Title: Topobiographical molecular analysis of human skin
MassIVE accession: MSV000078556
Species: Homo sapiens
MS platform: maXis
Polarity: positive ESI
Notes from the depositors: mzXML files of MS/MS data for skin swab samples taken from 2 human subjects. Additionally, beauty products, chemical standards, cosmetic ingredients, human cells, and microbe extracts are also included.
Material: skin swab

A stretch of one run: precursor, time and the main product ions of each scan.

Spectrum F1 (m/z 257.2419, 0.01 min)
mz 97.065 abund 6
mz 103.074 abund 10
mz 105.035 abund 5
mz 147.031 abund 5
mz 149.128 abund 5
mz 163.076 abund 5
mz 163.141 abund 5
mz 167.922 abund 5
mz 173.150 abund 6
mz 183.909 abund 9
mz 187.172 abund 5
mz 214.215 abund 6
mz 239.143 abund 5
mz 257.245 abund 100

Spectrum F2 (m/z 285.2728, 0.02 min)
mz 98.949 abund 48
mz 107.088 abund 48
mz 117.079 abund 48
mz 121.095 abund 48
mz 151.143 abund 64
mz 163.083 abund 64
mz 187.165 abund 50
mz 213.180 abund 50
mz 232.918 abund 64
mz 247.241 abund 70
mz 251.054 abund 52
mz 252.104 abund 59
mz 259.894 abund 52
mz 265.247 abund 100

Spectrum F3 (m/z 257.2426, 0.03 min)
mz 95.089 abund 8
mz 103.073 abund 6
mz 117.090 abund 5
mz 139.106 abund 5
mz 163.076 abund 8
mz 168.151 abund 4
mz 187.165 abund 5
mz 197.011 abund 4
mz 215.018 abund 4
mz 225.146 abund 5
mz 237.220 abund 5
mz 238.083 abund 5
mz 245.079 abund 4
mz 257.246 abund 100

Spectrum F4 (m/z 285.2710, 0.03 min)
mz 123.116 abund 64
mz 125.094 abund 69
mz 131.111 abund 92
mz 159.136 abund 67
mz 167.142 abund 100
mz 177.169 abund 69
mz 187.170 abund 89
mz 195.170 abund 67
mz 197.184 abund 81
mz 201.185 abund 89
mz 205.124 abund 92
mz 210.198 abund 78
mz 247.245 abund 97
mz 269.109 abund 78

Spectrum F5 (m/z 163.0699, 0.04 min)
mz 99.968 abund 22
mz 103.051 abund 21
mz 105.033 abund 100
mz 106.037 abund 20
mz 107.086 abund 26
mz 125.094 abund 24
mz 127.974 abund 21
mz 137.057 abund 19
mz 147.079 abund 21

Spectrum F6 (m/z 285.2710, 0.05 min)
mz 95.086 abund 44
mz 125.093 abund 46
mz 127.110 abund 46
mz 139.150 abund 51
mz 144.107 abund 46
mz 153.166 abund 39
mz 159.136 abund 40
mz 192.179 abund 39
mz 209.187 abund 40
mz 223.238 abund 40
mz 229.210 abund 44
mz 265.247 abund 100
mz 273.106 abund 42
mz 283.148 abund 61

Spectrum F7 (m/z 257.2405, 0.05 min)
mz 103.074 abund 100
mz 105.032 abund 60
mz 109.101 abund 62
mz 111.116 abund 52
mz 133.096 abund 55
mz 135.114 abund 62
mz 163.075 abund 52
mz 187.170 abund 52
mz 194.954 abund 67
mz 201.188 abund 62
mz 203.181 abund 67
mz 218.105 abund 55
mz 221.152 abund 50
mz 237.075 abund 65

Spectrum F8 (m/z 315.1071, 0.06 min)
mz 105.033 abund 33
mz 106.036 abund 3
mz 149.058 abund 100
mz 150.062 abund 11
mz 151.061 abund 4
mz 164.967 abund 4
mz 253.241 abund 4
mz 255.061 abund 3
mz 271.158 abund 4
mz 279.125 abund 4
mz 313.303 abund 3

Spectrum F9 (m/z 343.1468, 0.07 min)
mz 98.975 abund 2
mz 105.032 abund 30
mz 142.007 abund 3
mz 163.074 abund 100
mz 164.076 abund 15
mz 226.242 abund 2
mz 228.894 abund 2
mz 283.252 abund 2
mz 285.032 abund 3
mz 305.079 abund 3
mz 314.957 abund 2
mz 324.237 abund 2
mz 326.209 abund 2
mz 341.271 abund 2

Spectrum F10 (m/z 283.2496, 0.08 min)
mz 85.101 abund 51
mz 97.065 abund 53
mz 107.966 abund 47
mz 109.105 abund 57
mz 111.116 abund 49
mz 143.104 abund 47
mz 161.990 abund 53
mz 177.044 abund 47
mz 201.179 abund 45
mz 225.221 abund 45
mz 237.047 abund 55
mz 247.238 abund 100
mz 249.189 abund 63
mz 265.246 abund 61

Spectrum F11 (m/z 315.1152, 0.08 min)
mz 105.033 abund 12
mz 149.059 abund 100
mz 150.062 abund 13
mz 150.089 abund 2
mz 151.067 abund 3
mz 247.088 abund 3
mz 255.048 abund 3
mz 274.913 abund 3
mz 279.122 abund 3
mz 289.899 abund 3
mz 289.927 abund 3
mz 292.066 abund 3
mz 299.270 abund 3
mz 305.162 abund 3

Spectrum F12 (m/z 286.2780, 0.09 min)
mz 103.081 abund 16
mz 111.079 abund 20
mz 113.061 abund 16
mz 117.090 abund 28
mz 125.096 abund 16
mz 153.135 abund 16
mz 156.892 abund 16
mz 171.145 abund 14
mz 226.135 abund 15
mz 239.026 abund 15
mz 243.228 abund 15
mz 253.140 abund 18
mz 268.227 abund 17
mz 286.281 abund 100

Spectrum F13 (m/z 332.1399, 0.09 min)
mz 105.033 abund 21
mz 106.036 abund 10
mz 149.058 abund 100
mz 150.060 abund 21
mz 167.894 abund 5
mz 225.221 abund 4
mz 253.226 abund 5
mz 254.870 abund 4
mz 262.935 abund 5
mz 264.197 abund 4
mz 267.143 abund 5
mz 275.226 abund 5
mz 293.914 abund 6
mz 315.121 abund 8

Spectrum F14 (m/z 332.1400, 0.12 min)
mz 105.033 abund 20
mz 106.037 abund 6
mz 149.059 abund 100
mz 150.062 abund 18
mz 151.070 abund 5
mz 151.094 abund 5
mz 291.038 abund 5
mz 297.227 abund 5
mz 297.257 abund 5
mz 311.193 abund 5
mz 313.217 abund 5
mz 313.315 abund 5
mz 315.119 abund 12
mz 316.126 abund 9

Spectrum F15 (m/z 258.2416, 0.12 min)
mz 97.103 abund 62
mz 117.092 abund 82
mz 126.097 abund 67
mz 135.118 abund 54
mz 149.024 abund 64
mz 163.073 abund 100
mz 185.990 abund 72
mz 187.169 abund 59
mz 188.179 abund 54
mz 216.198 abund 59
mz 219.205 abund 59
mz 221.199 abund 62
mz 238.221 abund 69
mz 239.128 abund 59

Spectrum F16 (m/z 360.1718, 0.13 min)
mz 81.986 abund 5
mz 105.018 abund 5
mz 105.033 abund 37
mz 140.995 abund 4
mz 148.988 abund 4
mz 163.075 abund 100
mz 164.078 abund 20
mz 185.075 abund 4
mz 224.911 abund 4
mz 272.892 abund 5
mz 279.215 abund 5
mz 299.252 abund 5
mz 313.199 abund 5
mz 345.156 abund 5

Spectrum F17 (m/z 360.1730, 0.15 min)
mz 105.004 abund 4
mz 105.034 abund 40
mz 106.039 abund 4
mz 107.084 abund 4
mz 163.074 abund 100
mz 164.078 abund 18
mz 179.002 abund 4
mz 250.087 abund 4
mz 275.259 abund 4
mz 297.274 abund 4
mz 331.201 abund 3
mz 343.151 abund 3
mz 344.152 abund 7

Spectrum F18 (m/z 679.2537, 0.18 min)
mz 163.073 abund 5
mz 239.943 abund 4
mz 300.681 abund 5
mz 312.939 abund 4
mz 330.901 abund 4
mz 337.101 abund 63
mz 338.104 abund 10
mz 339.092 abund 4
mz 365.133 abund 100
mz 365.254 abund 4
mz 366.138 abund 16
mz 367.143 abund 5
mz 585.520 abund 5
mz 651.577 abund 7

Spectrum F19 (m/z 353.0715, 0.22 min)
mz 122.011 abund 46
mz 175.111 abund 62
mz 176.102 abund 64
mz 245.049 abund 48
mz 248.068 abund 51
mz 249.041 abund 74
mz 264.077 abund 69
mz 265.023 abund 100
mz 267.047 abund 75
mz 283.033 abund 74
mz 308.081 abund 67
mz 335.025 abund 59
mz 342.278 abund 48
mz 351.005 abund 62

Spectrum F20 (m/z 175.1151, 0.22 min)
mz 110.008 abund 2
mz 112.088 abund 1
mz 113.070 abund 3
mz 116.070 abund 8
mz 128.019 abund 1
mz 130.015 abund 1
mz 130.097 abund 4
mz 144.014 abund 2
mz 155.020 abund 1
mz 158.091 abund 3
mz 159.076 abund 24
mz 160.079 abund 2
mz 162.025 abund 3
mz 175.119 abund 100

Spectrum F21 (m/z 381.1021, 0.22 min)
mz 173.026 abund 4
mz 197.941 abund 4
mz 200.044 abund 9
mz 203.052 abund 100
mz 210.999 abund 4
mz 239.005 abund 4
mz 239.079 abund 4
mz 244.116 abund 4
mz 245.099 abund 5
mz 263.059 abund 4
mz 271.008 abund 4
mz 277.025 abund 5
mz 277.211 abund 4
mz 290.079 abund 4

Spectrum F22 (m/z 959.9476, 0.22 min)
mz 231.986 abund 67
mz 252.021 abund 87
mz 375.123 abund 60
mz 445.071 abund 80
mz 505.872 abund 60
mz 527.160 abund 100
mz 543.135 abund 60
mz 695.021 abund 64
mz 781.136 abund 80
mz 806.471 abund 60
mz 851.270 abund 60
mz 851.762 abund 64
mz 904.168 abund 62
mz 949.598 abund 64

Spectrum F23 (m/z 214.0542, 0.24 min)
mz 98.975 abund 6
mz 110.070 abund 12
mz 121.040 abund 8
mz 125.073 abund 6
mz 125.987 abund 9
mz 147.077 abund 6
mz 153.057 abund 6
mz 154.082 abund 9
mz 156.079 abund 8
mz 195.085 abund 10
mz 201.061 abund 8
mz 209.064 abund 7
mz 212.125 abund 9
mz 214.057 abund 100

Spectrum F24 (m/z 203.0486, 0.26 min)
mz 118.065 abund 7
mz 118.086 abund 2
mz 130.047 abund 2
mz 132.080 abund 5
mz 143.073 abund 2
mz 144.080 abund 3
mz 146.060 abund 3
mz 161.033 abund 2
mz 170.058 abund 3
mz 185.043 abund 2
mz 187.101 abund 2
mz 188.070 abund 18
mz 189.076 abund 2
mz 203.053 abund 100

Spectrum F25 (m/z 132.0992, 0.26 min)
mz 97.967 abund 2
mz 112.086 abund 10
mz 113.089 abund 3
mz 114.987 abund 2
mz 115.086 abund 4
mz 116.035 abund 6
mz 116.069 abund 17
mz 123.033 abund 3
mz 124.036 abund 2
mz 130.015 abund 2
mz 130.050 abund 8
mz 130.094 abund 8
mz 130.160 abund 4
mz 132.102 abund 100

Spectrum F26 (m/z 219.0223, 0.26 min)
mz 142.096 abund 6
mz 149.109 abund 5
mz 156.034 abund 6
mz 162.034 abund 6
mz 164.034 abund 7
mz 167.024 abund 6
mz 173.124 abund 8
mz 176.117 abund 15
mz 177.119 abund 6
mz 191.039 abund 7
mz 200.044 abund 10
mz 201.123 abund 8
mz 217.104 abund 30
mz 219.026 abund 100

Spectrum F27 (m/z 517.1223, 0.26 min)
mz 134.043 abund 15
mz 156.072 abund 21
mz 159.079 abund 23
mz 176.101 abund 18
mz 207.139 abund 21
mz 233.035 abund 17
mz 265.141 abund 19
mz 275.068 abund 16
mz 309.054 abund 17
mz 335.066 abund 17
mz 381.109 abund 18
mz 390.036 abund 14
mz 515.167 abund 100
mz 515.228 abund 18

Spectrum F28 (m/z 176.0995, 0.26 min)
mz 113.070 abund 20
mz 114.055 abund 4
mz 115.086 abund 4
mz 116.070 abund 7
mz 130.096 abund 6
mz 133.096 abund 3
mz 158.091 abund 5
mz 159.076 abund 100
mz 160.078 abund 12
mz 164.035 abund 2
mz 176.103 abund 41

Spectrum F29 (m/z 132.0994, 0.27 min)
mz 91.058 abund 4
mz 108.039 abund 3
mz 112.087 abund 8
mz 113.082 abund 3
mz 115.087 abund 7
mz 116.033 abund 15
mz 116.070 abund 22
mz 116.871 abund 3
mz 117.077 abund 3
mz 123.037 abund 3
mz 130.050 abund 25
mz 130.095 abund 7
mz 130.158 abund 5
mz 132.101 abund 100

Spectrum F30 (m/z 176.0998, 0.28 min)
mz 113.071 abund 9
mz 115.086 abund 3
mz 116.071 abund 3
mz 130.096 abund 3
mz 158.092 abund 2
mz 159.076 abund 100
mz 160.078 abund 6
mz 176.103 abund 26

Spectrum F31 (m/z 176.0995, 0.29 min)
mz 113.071 abund 10
mz 114.055 abund 2
mz 115.086 abund 3
mz 116.070 abund 4
mz 130.096 abund 3
mz 133.097 abund 3
mz 159.076 abund 100
mz 160.080 abund 7
mz 176.103 abund 32

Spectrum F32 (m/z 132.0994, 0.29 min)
mz 100.971 abund 4
mz 102.054 abund 4
mz 111.024 abund 4
mz 112.086 abund 7
mz 115.085 abund 10
mz 116.034 abund 11
mz 116.071 abund 21
mz 117.073 abund 4
mz 118.061 abund 5
mz 130.049 abund 67
mz 130.080 abund 4
mz 130.098 abund 4
mz 130.159 abund 8
mz 132.102 abund 100

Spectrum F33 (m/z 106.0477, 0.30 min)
mz 88.038 abund 2
mz 104.046 abund 3
mz 104.106 abund 100
mz 106.049 abund 81

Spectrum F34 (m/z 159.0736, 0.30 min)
mz 95.062 abund 6
mz 110.070 abund 14
mz 111.071 abund 13
mz 113.072 abund 42
mz 114.054 abund 17
mz 114.074 abund 16
mz 115.085 abund 16
mz 116.069 abund 9
mz 119.037 abund 6
mz 141.090 abund 12
mz 147.038 abund 7
mz 148.031 abund 7
mz 157.081 abund 86
mz 159.076 abund 100

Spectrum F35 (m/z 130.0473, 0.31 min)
mz 84.042 abund 1
mz 95.062 abund 1
mz 102.053 abund 2
mz 103.055 abund 3
mz 111.024 abund 2
mz 111.050 abund 1
mz 112.059 abund 1
mz 112.086 abund 5
mz 113.070 abund 3
mz 115.080 abund 1
mz 117.045 abund 2
mz 120.049 abund 1
mz 128.031 abund 2
mz 130.049 abund 100

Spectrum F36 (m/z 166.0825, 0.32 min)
mz 93.068 abund 4
mz 94.080 abund 3
mz 101.061 abund 3
mz 103.053 abund 11
mz 104.055 abund 5
mz 119.069 abund 3
mz 120.080 abund 100
mz 121.084 abund 5
mz 123.043 abund 10
mz 123.079 abund 6
mz 126.043 abund 4
mz 147.043 abund 6
mz 149.059 abund 8
mz 166.085 abund 37

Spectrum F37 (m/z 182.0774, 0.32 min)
mz 95.046 abund 11
mz 109.062 abund 9
mz 109.103 abund 10
mz 119.047 abund 18
mz 123.044 abund 26
mz 125.059 abund 12
mz 136.076 abund 83
mz 137.082 abund 9
mz 147.041 abund 17
mz 155.104 abund 14
mz 165.053 abund 100
mz 165.092 abund 14
mz 166.060 abund 13
mz 182.080 abund 77

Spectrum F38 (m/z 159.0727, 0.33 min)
mz 111.073 abund 18
mz 113.070 abund 42
mz 114.054 abund 10
mz 114.075 abund 10
mz 115.084 abund 14
mz 116.068 abund 15
mz 140.029 abund 12
mz 141.067 abund 11
mz 141.090 abund 13
mz 141.955 abund 8
mz 147.050 abund 8
mz 157.009 abund 8
mz 157.080 abund 49
mz 159.076 abund 100

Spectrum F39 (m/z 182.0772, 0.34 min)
mz 91.052 abund 10
mz 92.059 abund 8
mz 105.069 abund 8
mz 119.049 abund 29
mz 123.043 abund 16
mz 127.038 abund 9
mz 136.074 abund 71
mz 141.959 abund 10
mz 155.107 abund 9
mz 163.055 abund 8
mz 165.054 abund 75
mz 165.090 abund 21
mz 166.058 abund 9
mz 182.081 abund 100

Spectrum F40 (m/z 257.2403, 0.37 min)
mz 97.028 abund 25
mz 111.077 abund 23
mz 117.091 abund 45
mz 130.050 abund 100
mz 131.053 abund 24
mz 155.025 abund 25
mz 163.073 abund 30
mz 200.048 abund 28
mz 207.068 abund 24
mz 209.069 abund 25
mz 211.992 abund 23
mz 233.942 abund 24
mz 244.081 abund 26
mz 245.073 abund 26

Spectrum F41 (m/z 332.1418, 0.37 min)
mz 105.032 abund 22
mz 149.059 abund 100
mz 150.063 abund 11
mz 171.101 abund 4
mz 182.082 abund 5
mz 199.963 abund 5
mz 203.054 abund 17
mz 211.037 abund 4
mz 218.146 abund 4
mz 285.275 abund 8
mz 286.275 abund 7
mz 294.177 abund 4
mz 313.311 abund 5
mz 315.114 abund 5

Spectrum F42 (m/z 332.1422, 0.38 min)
mz 105.033 abund 19
mz 132.101 abund 4
mz 149.059 abund 100
mz 150.062 abund 14
mz 151.064 abund 4
mz 163.053 abund 3
mz 171.101 abund 8
mz 203.052 abund 19
mz 204.053 abund 4
mz 205.098 abund 4
mz 285.278 abund 5
mz 286.282 abund 4
mz 303.293 abund 3
mz 315.123 abund 6

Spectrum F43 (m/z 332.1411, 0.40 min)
mz 105.033 abund 8
mz 132.105 abund 3
mz 137.052 abund 2
mz 149.059 abund 100
mz 150.062 abund 17
mz 151.063 abund 3
mz 156.089 abund 2
mz 160.043 abund 2
mz 171.099 abund 3
mz 188.070 abund 3
mz 199.171 abund 2
mz 203.051 abund 6
mz 285.278 abund 14
mz 315.119 abund 7

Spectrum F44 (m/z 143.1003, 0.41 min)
mz 91.062 abund 21
mz 97.101 abund 19
mz 104.006 abund 15
mz 107.085 abund 39
mz 110.978 abund 26
mz 113.962 abund 18
mz 120.062 abund 18
mz 122.034 abund 18
mz 123.037 abund 30
mz 124.042 abund 16
mz 125.097 abund 100
mz 127.051 abund 19
mz 141.035 abund 19
mz 141.111 abund 41

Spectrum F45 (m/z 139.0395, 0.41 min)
mz 93.044 abund 20
mz 94.030 abund 3
mz 109.060 abund 3
mz 112.089 abund 4
mz 121.039 abund 100
mz 122.043 abund 8
mz 127.054 abund 3
mz 137.078 abund 3

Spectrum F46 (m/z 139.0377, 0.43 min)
mz 93.043 abund 23
mz 94.045 abund 3
mz 97.066 abund 4
mz 98.987 abund 5
mz 113.055 abund 4
mz 121.039 abund 100
mz 121.972 abund 3
mz 122.042 abund 13
mz 123.052 abund 4
mz 137.059 abund 4

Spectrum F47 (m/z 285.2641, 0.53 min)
mz 160.058 abund 45
mz 163.073 abund 59
mz 165.164 abund 45
mz 177.165 abund 61
mz 183.100 abund 62
mz 191.180 abund 85
mz 209.189 abund 61
mz 219.196 abund 52
mz 243.054 abund 44
mz 245.072 abund 52
mz 247.240 abund 100
mz 253.033 abund 44
mz 261.046 abund 42
mz 265.249 abund 47

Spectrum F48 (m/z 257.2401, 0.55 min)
mz 100.078 abund 73
mz 103.076 abund 54
mz 105.032 abund 61
mz 126.973 abund 66
mz 149.126 abund 66
mz 169.086 abund 59
mz 184.991 abund 68
mz 187.986 abund 56
mz 194.946 abund 59
mz 237.217 abund 100
mz 237.933 abund 54
mz 239.127 abund 56
mz 245.076 abund 56
mz 255.083 abund 59

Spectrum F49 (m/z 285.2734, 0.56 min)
mz 107.090 abund 5
mz 149.136 abund 5
mz 161.061 abund 5
mz 163.070 abund 7
mz 163.143 abund 5
mz 188.930 abund 5
mz 199.171 abund 10
mz 205.184 abund 7
mz 215.059 abund 5
mz 248.136 abund 6
mz 262.974 abund 5
mz 265.051 abund 5
mz 265.250 abund 13
mz 285.278 abund 100

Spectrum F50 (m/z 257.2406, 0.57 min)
mz 89.963 abund 65
mz 102.096 abund 73
mz 103.070 abund 70
mz 131.083 abund 65
mz 153.139 abund 81
mz 164.148 abund 76
mz 187.173 abund 100
mz 191.173 abund 76
mz 219.055 abund 68
mz 224.124 abund 81
mz 225.185 abund 62
mz 233.033 abund 70
mz 237.249 abund 62
mz 238.227 abund 62

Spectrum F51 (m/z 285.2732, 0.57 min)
mz 125.099 abund 4
mz 143.107 abund 4
mz 149.126 abund 4
mz 163.147 abund 4
mz 168.146 abund 4
mz 171.103 abund 4
mz 173.153 abund 4
mz 191.007 abund 4
mz 195.172 abund 4
mz 201.184 abund 4
mz 238.154 abund 5
mz 247.243 abund 6
mz 269.145 abund 4
mz 285.277 abund 100

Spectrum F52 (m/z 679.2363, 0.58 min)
mz 203.011 abund 5
mz 205.090 abund 5
mz 247.050 abund 5
mz 300.878 abund 5
mz 313.203 abund 5
mz 337.103 abund 51
mz 338.104 abund 9
mz 339.107 abund 7
mz 365.134 abund 100
mz 366.138 abund 26
mz 439.005 abund 5
mz 465.028 abund 6
mz 538.506 abund 5
mz 578.010 abund 6

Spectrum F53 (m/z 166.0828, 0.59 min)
mz 92.060 abund 4
mz 102.044 abund 4
mz 103.054 abund 16
mz 120.080 abund 100
mz 121.085 abund 9
mz 123.084 abund 5
mz 132.055 abund 5
mz 142.976 abund 4
mz 146.062 abund 4
mz 147.045 abund 4
mz 148.106 abund 4
mz 149.056 abund 14
mz 149.117 abund 6
mz 166.084 abund 34

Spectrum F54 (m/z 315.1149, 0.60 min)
mz 105.032 abund 23
mz 106.034 abund 4
mz 107.038 abund 5
mz 120.080 abund 5
mz 149.059 abund 100
mz 150.062 abund 17
mz 178.096 abund 4
mz 181.075 abund 4
mz 223.943 abund 4
mz 239.226 abund 4
mz 264.051 abund 5
mz 269.099 abund 4
mz 275.021 abund 4
mz 295.963 abund 4

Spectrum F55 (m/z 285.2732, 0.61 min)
mz 97.065 abund 72
mz 126.103 abund 53
mz 135.120 abund 98
mz 149.132 abund 81
mz 153.090 abund 77
mz 187.169 abund 85
mz 237.093 abund 53
mz 243.223 abund 60
mz 244.152 abund 60
mz 247.240 abund 72
mz 257.250 abund 55
mz 265.254 abund 100
mz 267.044 abund 55
mz 267.263 abund 79

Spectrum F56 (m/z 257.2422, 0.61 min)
mz 103.073 abund 84
mz 104.087 abund 39
mz 107.082 abund 38
mz 109.103 abund 44
mz 111.116 abund 46
mz 117.090 abund 100
mz 121.099 abund 39
mz 145.118 abund 38
mz 147.074 abund 39
mz 163.079 abund 72
mz 197.078 abund 38
mz 214.139 abund 44
mz 215.199 abund 38
mz 239.125 abund 48

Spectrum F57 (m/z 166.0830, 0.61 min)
mz 103.053 abund 43
mz 109.937 abund 6
mz 119.049 abund 7
mz 120.079 abund 100
mz 121.082 abund 16
mz 125.984 abund 14
mz 131.047 abund 11
mz 141.054 abund 6
mz 143.995 abund 6
mz 144.991 abund 6
mz 147.079 abund 6
mz 149.059 abund 9
mz 149.117 abund 14
mz 166.084 abund 75

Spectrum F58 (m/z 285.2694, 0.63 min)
mz 103.077 abund 60
mz 109.100 abund 84
mz 129.094 abund 80
mz 139.111 abund 100
mz 173.152 abund 80
mz 179.007 abund 60
mz 201.185 abund 67
mz 213.032 abund 62
mz 222.102 abund 60
mz 247.244 abund 73
mz 248.241 abund 89
mz 259.170 abund 64
mz 264.061 abund 58
mz 265.252 abund 80

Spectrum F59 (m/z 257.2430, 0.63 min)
mz 95.049 abund 4
mz 103.075 abund 4
mz 110.071 abund 4
mz 139.115 abund 4
mz 145.123 abund 4
mz 149.128 abund 5
mz 153.127 abund 4
mz 163.076 abund 12
mz 163.151 abund 4
mz 195.212 abund 4
mz 205.186 abund 5
mz 255.080 abund 6
mz 255.113 abund 5
mz 257.246 abund 100

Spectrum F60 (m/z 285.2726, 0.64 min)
mz 125.094 abund 49
mz 144.991 abund 44
mz 153.127 abund 66
mz 187.166 abund 51
mz 188.182 abund 47
mz 201.189 abund 46
mz 209.195 abund 81
mz 232.066 abund 53
mz 243.228 abund 63
mz 247.240 abund 100
mz 265.250 abund 92
mz 267.159 abund 58
mz 283.150 abund 59
mz 283.265 abund 64

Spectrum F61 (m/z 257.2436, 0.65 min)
mz 89.064 abund 6
mz 91.052 abund 5
mz 103.076 abund 6
mz 111.114 abund 11
mz 117.091 abund 5
mz 131.101 abund 6
mz 173.158 abund 6
mz 189.006 abund 6
mz 201.190 abund 6
mz 207.036 abund 6
mz 219.206 abund 6
mz 237.222 abund 7
mz 239.124 abund 8
mz 257.246 abund 100

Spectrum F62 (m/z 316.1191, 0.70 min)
mz 92.861 abund 7
mz 105.033 abund 32
mz 129.054 abund 8
mz 149.060 abund 100
mz 150.062 abund 36
mz 157.083 abund 7
mz 158.084 abund 7
mz 162.887 abund 7
mz 181.077 abund 6
mz 192.955 abund 6
mz 193.084 abund 7
mz 246.020 abund 6
mz 249.073 abund 7
mz 250.836 abund 7

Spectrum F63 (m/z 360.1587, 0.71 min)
mz 105.033 abund 24
mz 106.039 abund 5
mz 156.185 abund 4
mz 163.075 abund 100
mz 164.079 abund 5
mz 213.102 abund 4
mz 261.219 abund 3
mz 277.056 abund 4
mz 285.888 abund 4
mz 301.098 abund 3
mz 303.241 abund 3
mz 323.972 abund 3
mz 338.884 abund 3
mz 343.149 abund 10

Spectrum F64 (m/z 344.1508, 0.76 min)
mz 105.032 abund 34
mz 107.039 abund 6
mz 139.042 abund 4
mz 153.048 abund 4
mz 163.074 abund 100
mz 163.162 abund 4
mz 164.076 abund 13
mz 165.079 abund 4
mz 185.083 abund 8
mz 191.059 abund 4
mz 283.112 abund 4
mz 283.159 abund 4
mz 285.284 abund 4
mz 292.947 abund 5

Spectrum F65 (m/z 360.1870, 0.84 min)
mz 105.034 abund 21
mz 107.921 abund 5
mz 149.058 abund 5
mz 155.114 abund 4
mz 163.075 abund 100
mz 164.077 abund 15
mz 173.036 abund 5
mz 183.106 abund 5
mz 219.122 abund 4
mz 228.972 abund 5
mz 247.060 abund 4
mz 263.016 abund 4
mz 301.123 abund 5
mz 331.209 abund 5

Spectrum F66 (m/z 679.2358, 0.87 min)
mz 105.067 abund 5
mz 229.062 abund 5
mz 269.001 abund 7
mz 337.103 abund 54
mz 338.104 abund 27
mz 338.189 abund 5
mz 365.133 abund 100
mz 366.138 abund 21
mz 367.145 abund 8
mz 390.974 abund 6
mz 484.841 abund 5
mz 573.431 abund 6
mz 639.253 abund 8

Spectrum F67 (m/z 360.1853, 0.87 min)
mz 105.033 abund 41
mz 106.033 abund 4
mz 113.913 abund 4
mz 145.070 abund 4
mz 163.074 abund 100
mz 164.077 abund 12
mz 179.010 abund 4
mz 212.038 abund 4
mz 214.020 abund 4
mz 256.059 abund 5
mz 273.050 abund 5
mz 343.979 abund 4

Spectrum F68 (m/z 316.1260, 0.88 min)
mz 105.034 abund 21
mz 106.036 abund 10
mz 136.926 abund 6
mz 137.022 abund 8
mz 149.060 abund 100
mz 150.062 abund 15
mz 151.065 abund 6
mz 153.058 abund 6
mz 157.082 abund 6
mz 194.119 abund 7
mz 209.982 abund 6
mz 225.033 abund 6
mz 305.162 abund 7
mz 309.908 abund 6

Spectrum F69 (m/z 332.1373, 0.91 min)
mz 105.033 abund 34
mz 149.059 abund 100
mz 150.061 abund 11
mz 155.176 abund 5
mz 218.022 abund 4
mz 225.042 abund 5
mz 251.918 abund 5
mz 262.990 abund 6
mz 306.310 abund 5

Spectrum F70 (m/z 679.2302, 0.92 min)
mz 217.035 abund 3
mz 261.075 abund 4
mz 337.103 abund 52
mz 338.104 abund 8
mz 339.108 abund 4
mz 363.171 abund 3
mz 365.134 abund 100
mz 366.137 abund 29
mz 367.143 abund 5
mz 368.151 abund 3
mz 392.998 abund 4
mz 469.049 abund 4
mz 511.103 abund 3
mz 561.185 abund 3

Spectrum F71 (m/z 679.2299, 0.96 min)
mz 130.976 abund 8
mz 149.068 abund 8
mz 267.081 abund 8
mz 291.143 abund 10
mz 337.106 abund 87
mz 338.107 abund 20
mz 339.111 abund 14
mz 365.133 abund 100
mz 366.139 abund 35
mz 367.141 abund 16
mz 436.987 abund 9
mz 490.192 abund 10
mz 592.875 abund 10
mz 631.655 abund 8

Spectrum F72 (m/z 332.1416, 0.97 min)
mz 105.032 abund 26
mz 126.043 abund 6
mz 149.059 abund 100
mz 150.061 abund 11
mz 151.041 abund 5
mz 163.004 abund 4
mz 169.057 abund 5
mz 191.037 abund 4
mz 209.064 abund 5
mz 224.136 abund 4
mz 258.150 abund 4
mz 263.067 abund 5
mz 269.941 abund 6
mz 285.946 abund 4

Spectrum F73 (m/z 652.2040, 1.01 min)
mz 197.005 abund 5
mz 257.040 abund 6
mz 302.909 abund 5
mz 305.131 abund 5
mz 307.145 abund 4
mz 309.179 abund 4
mz 337.104 abund 100
mz 338.107 abund 21
mz 339.107 abund 13
mz 340.116 abund 9
mz 352.054 abund 5
mz 365.128 abund 5
mz 435.044 abund 5
mz 458.108 abund 7

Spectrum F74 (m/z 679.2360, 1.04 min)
mz 243.107 abund 6
mz 337.104 abund 64
mz 338.104 abund 10
mz 365.135 abund 100
mz 365.193 abund 8
mz 366.135 abund 21
mz 366.195 abund 5
mz 367.144 abund 5
mz 368.216 abund 6
mz 437.066 abund 6
mz 448.032 abund 6
mz 569.031 abund 8

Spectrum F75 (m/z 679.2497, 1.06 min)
mz 103.017 abund 6
mz 155.987 abund 6
mz 163.078 abund 6
mz 277.043 abund 6
mz 337.103 abund 57
mz 338.108 abund 7
mz 348.014 abund 6
mz 365.134 abund 100
mz 366.133 abund 19
mz 488.912 abund 6
mz 499.732 abund 7
mz 562.090 abund 6
mz 591.825 abund 6
mz 598.221 abund 6

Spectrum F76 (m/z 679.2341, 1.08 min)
mz 105.038 abund 8
mz 163.073 abund 7
mz 223.975 abund 9
mz 237.035 abund 9
mz 274.932 abund 10
mz 307.264 abund 8
mz 337.104 abund 81
mz 338.103 abund 14
mz 351.211 abund 8
mz 365.134 abund 100
mz 366.140 abund 28
mz 367.135 abund 5
mz 589.867 abund 8

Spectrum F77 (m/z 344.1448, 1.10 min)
mz 105.032 abund 52
mz 123.112 abund 8
mz 133.083 abund 8
mz 139.136 abund 8
mz 151.040 abund 7
mz 163.074 abund 100
mz 164.078 abund 33
mz 176.986 abund 6
mz 183.095 abund 8
mz 184.102 abund 8
mz 189.053 abund 7
mz 226.078 abund 7
mz 297.041 abund 8
mz 342.274 abund 6

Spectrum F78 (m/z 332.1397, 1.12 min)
mz 105.033 abund 20
mz 106.037 abund 10
mz 122.035 abund 6
mz 133.106 abund 6
mz 149.059 abund 100
mz 150.062 abund 18
mz 171.098 abund 5
mz 202.060 abund 6
mz 203.067 abund 5
mz 210.013 abund 6
mz 225.111 abund 7
mz 295.193 abund 4
mz 311.051 abund 5

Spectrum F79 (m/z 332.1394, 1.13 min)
mz 105.034 abund 21
mz 106.036 abund 16
mz 135.002 abund 7
mz 137.136 abund 6
mz 149.059 abund 100
mz 150.064 abund 33
mz 152.952 abund 6
mz 161.013 abund 6
mz 169.042 abund 6
mz 253.074 abund 6
mz 262.896 abund 6
mz 275.992 abund 8
mz 296.237 abund 7
mz 315.115 abund 7

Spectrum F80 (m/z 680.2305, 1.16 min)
mz 105.033 abund 7
mz 151.036 abund 6
mz 257.250 abund 6
mz 305.086 abund 6
mz 334.943 abund 6
mz 337.102 abund 51
mz 339.102 abund 7
mz 347.969 abund 6
mz 365.132 abund 100
mz 366.136 abund 29
mz 367.136 abund 6
mz 419.840 abund 6
mz 446.111 abund 6
mz 494.550 abund 6

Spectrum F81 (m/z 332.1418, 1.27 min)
mz 99.042 abund 8
mz 105.032 abund 35
mz 142.945 abund 7
mz 149.060 abund 100
mz 149.107 abund 9
mz 150.061 abund 14
mz 151.089 abund 7
mz 201.041 abund 7
mz 229.011 abund 7
mz 243.066 abund 10
mz 329.247 abund 7

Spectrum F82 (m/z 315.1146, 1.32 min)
mz 96.997 abund 3
mz 105.034 abund 33
mz 149.005 abund 4
mz 149.059 abund 100
mz 150.063 abund 15
mz 191.084 abund 3
mz 202.119 abund 4
mz 203.133 abund 3
mz 259.077 abund 3
mz 272.912 abund 4
mz 274.899 abund 4
mz 294.982 abund 4
mz 295.057 abund 4
mz 299.256 abund 4

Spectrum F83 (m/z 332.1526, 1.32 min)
mz 105.033 abund 35
mz 117.000 abund 7
mz 133.083 abund 7
mz 137.129 abund 7
mz 149.059 abund 100
mz 150.061 abund 24
mz 171.098 abund 5
mz 183.095 abund 8
mz 191.024 abund 6
mz 209.118 abund 6
mz 235.089 abund 8
mz 259.045 abund 7
mz 305.096 abund 6
mz 315.780 abund 8

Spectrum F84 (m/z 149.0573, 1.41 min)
mz 97.992 abund 7
mz 98.949 abund 8
mz 105.032 abund 63
mz 105.974 abund 7
mz 106.037 abund 25
mz 107.042 abund 8
mz 117.956 abund 7
mz 121.069 abund 7
mz 130.008 abund 5
mz 132.002 abund 9
mz 133.005 abund 7
mz 139.033 abund 11
mz 149.059 abund 100

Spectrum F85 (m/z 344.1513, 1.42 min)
mz 105.034 abund 27
mz 106.036 abund 4
mz 137.031 abund 4
mz 158.032 abund 4
mz 163.074 abund 100
mz 164.079 abund 14
mz 174.073 abund 4
mz 183.097 abund 10
mz 222.220 abund 4
mz 239.054 abund 5
mz 242.072 abund 4
mz 245.073 abund 4
mz 275.025 abund 4
mz 305.152 abund 5

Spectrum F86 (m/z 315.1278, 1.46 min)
mz 105.034 abund 43
mz 114.974 abund 5
mz 149.059 abund 100
mz 150.062 abund 22
mz 155.035 abund 4
mz 163.149 abund 5
mz 174.089 abund 6
mz 180.006 abund 4
mz 181.061 abund 4
mz 210.082 abund 4
mz 235.074 abund 6
mz 313.168 abund 4

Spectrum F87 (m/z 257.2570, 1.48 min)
mz 105.040 abund 72
mz 111.083 abund 100
mz 131.105 abund 100
mz 163.070 abund 86
mz 163.149 abund 97
mz 179.079 abund 90
mz 187.171 abund 83
mz 195.059 abund 76
mz 201.185 abund 79
mz 214.247 abund 76
mz 234.970 abund 79
mz 239.050 abund 76
mz 248.089 abund 76
mz 254.921 abund 79

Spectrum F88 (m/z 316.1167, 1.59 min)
mz 105.032 abund 23
mz 106.037 abund 6
mz 149.059 abund 100
mz 150.060 abund 10
mz 151.067 abund 6
mz 159.103 abund 5
mz 187.975 abund 5
mz 201.013 abund 6
mz 256.027 abund 6
mz 262.184 abund 6
mz 272.059 abund 6
mz 281.089 abund 5
mz 300.261 abund 5
mz 314.319 abund 6

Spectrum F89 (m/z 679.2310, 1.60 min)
mz 163.073 abund 4
mz 228.840 abund 4
mz 243.094 abund 9
mz 285.096 abund 5
mz 337.105 abund 37
mz 338.106 abund 15
mz 340.112 abund 5
mz 348.433 abund 5
mz 365.135 abund 100
mz 366.138 abund 18
mz 403.959 abund 5
mz 412.963 abund 5
mz 513.091 abund 5
mz 601.518 abund 5

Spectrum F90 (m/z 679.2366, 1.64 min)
mz 207.938 abund 8
mz 231.086 abund 5
mz 285.055 abund 6
mz 309.222 abund 6
mz 336.130 abund 5
mz 337.106 abund 33
mz 338.104 abund 22
mz 352.128 abund 7
mz 365.135 abund 100
mz 365.190 abund 5
mz 366.133 abund 12
mz 367.135 abund 10
mz 381.977 abund 6
mz 614.253 abund 6

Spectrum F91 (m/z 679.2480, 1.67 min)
mz 129.020 abund 6
mz 149.060 abund 4
mz 173.046 abund 4
mz 181.085 abund 6
mz 225.925 abund 5
mz 287.005 abund 5
mz 301.930 abund 5
mz 337.103 abund 54
mz 338.105 abund 14
mz 365.132 abund 100
mz 366.142 abund 13
mz 367.132 abund 5
mz 456.985 abund 5
mz 498.550 abund 5
